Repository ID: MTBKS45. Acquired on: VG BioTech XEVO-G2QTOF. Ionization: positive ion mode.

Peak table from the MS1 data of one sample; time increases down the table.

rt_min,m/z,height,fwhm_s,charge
2.27,96.960,3.5e2,1,-
2.27,158.004,4.8e2,4,-
2.27,132.102,3.4e2,1,-
2.27,118.087,4.5e2,1,-
2.28,298.185,3.6e2,3,-
2.28,96.962,4.8e2,0,-
2.29,306.042,4.8e2,2,-
2.29,275.113,6.6e2,2,-
2.29,138.055,4.8e2,2,-
2.29,89.508,3.6e2,3,-
2.30,112.019,4.4e2,1,-
2.30,171.994,3.6e2,3,-
2.31,158.004,3.9e2,1,-
2.31,168.094,4.0e2,0,-
2.32,226.070,3.6e2,1,-
2.32,150.064,5.0e2,1,-
2.33,158.007,3.8e2,1,-
2.33,132.053,4.6e2,1,-
2.33,549.156,3.5e2,1,-
2.33,369.130,7.4e2,2,-
2.33,107.051,6.8e2,2,-
2.33,190.086,4.5e2,2,-
2.34,190.088,6.5e2,2,-
2.34,107.049,6.2e2,1,-
2.34,156.967,3.7e2,1,-
2.35,178.049,3.6e2,1,-
2.35,369.125,4.4e2,1,-
2.36,158.003,4.4e2,1,-
2.36,284.113,3.5e2,2,-
2.36,302.125,8.1e2,2,-
2.37,89.507,3.8e2,2,-
2.37,320.135,3.4e2,1,-
2.37,169.978,4.5e2,3,-
2.37,171.149,3.4e2,1,-
2.37,171.993,4.4e2,1,-
2.37,182.986,5.8e2,2,-
2.38,242.058,3.8e2,2,-
2.38,365.191,4.5e2,1,-
2.38,112.019,5.6e2,1,-
2.38,159.965,3.5e2,1,-
2.38,196.061,5.3e2,1,-
2.38,124.039,4.3e2,2,-
2.39,199.988,3.9e2,2,-
2.40,384.112,5.2e2,2,-
2.40,169.050,3.9e2,1,-
2.40,694.216,5.4e2,1,-
2.40,158.082,6.3e2,3,-
2.40,158.002,5.6e2,3,-
2.40,89.508,4.0e2,1,-
2.41,96.961,3.7e2,1,-
2.43,154.991,3.4e2,2,-
2.43,241.053,4.2e2,1,-
2.43,319.135,5.5e2,1,1
2.44,158.084,4.1e2,1,1
2.44,89.508,5.3e2,1,-
2.44,171.994,4.4e2,3,-
2.45,317.085,6.4e2,2,-
2.45,110.021,7.9e2,1,-
2.45,317.082,7.6e2,1,-
2.45,225.075,5.6e2,3,-
2.46,319.138,5.7e2,3,-
2.46,109.032,3.7e2,0,-
2.46,333.059,4.3e2,2,-
2.46,312.131,3.7e2,1,-
2.47,158.005,4.5e2,5,-
2.47,221.120,3.6e2,2,-
2.48,223.053,4.5e2,2,-
2.48,156.969,4.3e2,1,-
2.48,237.033,4.0e2,2,-
2.48,154.991,3.4e2,1,-
2.50,223.056,3.7e2,1,-
2.50,171.995,3.8e2,2,-
2.51,342.213,7.0e2,1,-
2.52,206.048,6.0e2,2,-
2.52,169.978,4.2e2,6,-
2.53,225.075,5.9e2,1,-
2.53,211.097,3.5e2,2,-
2.55,112.077,5.7e2,1,-
2.55,472.199,3.7e2,0,-
2.55,170.083,7.9e2,1,-
2.56,182.988,3.7e2,1,-
2.57,112.019,4.2e2,1,-
2.57,279.095,3.5e2,3,-
2.57,182.986,6.6e2,3,-
2.57,199.061,7.5e2,2,-
2.57,171.995,4.1e2,1,-
2.58,170.077,4.1e2,1,-
2.58,96.961,5.1e2,1,-
2.58,130.065,8.1e2,4,-
2.58,157.052,4.1e2,2,-
2.59,155.071,4.5e2,2,-
2.59,131.049,6.1e2,1,-
2.59,131.053,3.4e2,2,-
2.60,207.064,3.7e2,2,-
2.60,158.003,6.3e2,8,-
2.61,89.508,4.3e2,3,-
2.61,171.149,3.4e2,2,-
2.63,182.988,5.8e2,4,-
2.63,171.992,4.2e2,2,-
2.64,188.111,6.6e2,2,-
2.64,96.961,4.1e2,3,-
2.65,128.952,7.8e2,8,-
2.65,342.214,4.6e2,2,-
2.67,279.091,3.7e2,1,-
2.68,113.962,3.9e2,1,-
2.68,169.978,4.2e2,3,-
2.69,199.989,3.7e2,1,-
2.69,112.018,3.5e2,1,-
2.70,284.993,4.5e2,1,-
2.71,89.509,3.4e2,2,-
2.72,239.151,7.0e2,3,-
2.73,89.507,5.4e2,1,-
2.73,154.994,4.8e2,1,-
2.73,171.152,3.7e2,1,-
2.73,182.984,4.6e2,2,-
2.74,156.966,4.3e2,1,-
2.74,154.991,3.4e2,5,-
2.74,171.995,4.6e2,2,-
2.75,169.979,5.1e2,2,-
2.76,158.002,4.3e2,2,-
2.77,199.988,3.5e2,1,-
2.78,171.150,4.6e2,1,-
2.78,171.996,3.7e2,1,-
2.78,392.147,3.4e2,1,-
2.79,112.019,4.0e2,4,-
2.80,147.063,4.3e2,1,-
2.80,182.987,5.3e2,2,-
2.81,160.096,4.9e2,1,-
2.81,169.982,3.5e2,2,-
2.81,199.989,4.0e2,0,-
2.81,170.061,3.9e2,3,-
2.81,130.066,7.2e2,2,-
2.81,209.094,5.4e2,2,-
2.81,96.962,4.2e2,3,-
2.81,162.056,3.7e2,2,-
2.82,307.171,6.0e2,2,-
2.82,221.094,4.0e2,1,-
2.82,147.065,6.5e2,2,-
2.82,203.082,4.1e2,1,-
2.82,220.083,3.4e2,1,-
2.83,192.067,7.8e2,1,-
2.83,144.080,4.4e2,2,-
2.83,261.141,3.8e2,1,-
2.84,334.031,4.9e2,0,-
2.86,113.965,4.9e2,2,-
2.87,190.075,4.0e2,1,-
2.87,209.091,3.6e2,1,-
2.88,177.057,5.5e2,3,-
2.88,339.989,5.4e2,2,-
2.89,171.994,3.8e2,3,-
2.89,182.987,6.1e2,3,-
2.90,89.507,3.9e2,2,-
2.90,207.067,3.6e2,1,-
2.91,180.053,7.0e2,3,-
2.91,265.142,4.2e2,2,-
2.92,265.147,4.7e2,1,-
2.93,162.042,4.8e2,2,-
2.93,342.105,4.0e2,3,-
2.93,324.097,3.7e2,2,-
2.93,162.045,7.0e2,1,-
2.93,395.013,4.7e2,2,-
2.94,132.050,4.4e2,1,-
2.94,189.074,3.7e2,2,-
2.94,162.043,3.7e2,1,-
2.95,89.508,4.3e2,1,-
2.95,154.990,4.0e2,1,-
2.97,112.019,5.5e2,2,-
2.97,113.964,5.5e2,3,-
2.97,283.176,5.3e2,3,1
2.97,382.038,5.1e2,2,-
2.97,351.105,3.8e2,2,-
2.97,89.507,4.8e2,1,-
2.97,382.030,4.1e2,1,-
2.98,113.966,5.6e2,1,-
2.98,158.005,5.2e2,4,-
2.98,169.978,5.4e2,6,-
2.99,182.987,5.7e2,3,-
2.99,171.994,4.4e2,3,-
2.99,383.048,3.4e2,1,-
2.99,205.094,3.5e2,1,-
2.99,346.151,4.4e2,2,-
3.00,279.094,3.4e2,1,-
3.01,156.967,4.2e2,1,-
3.01,159.965,4.2e2,3,-
3.01,154.993,3.4e2,2,-
3.02,341.140,5.6e2,2,-
3.02,278.172,3.4e2,1,-
3.03,171.152,3.5e2,1,-
3.03,278.165,3.4e2,1,-
3.04,182.983,5.7e2,1,1
3.04,225.077,4.9e2,1,-
3.04,113.964,6.4e2,3,-
3.05,341.090,7.3e2,4,-
3.07,182.987,6.8e2,2,-
3.07,154.991,3.6e2,1,-
3.07,89.507,5.7e2,1,-
3.07,199.989,3.7e2,1,-
3.08,414.167,4.1e2,1,-
3.09,112.019,6.4e2,3,-
3.09,414.161,4.1e2,2,1
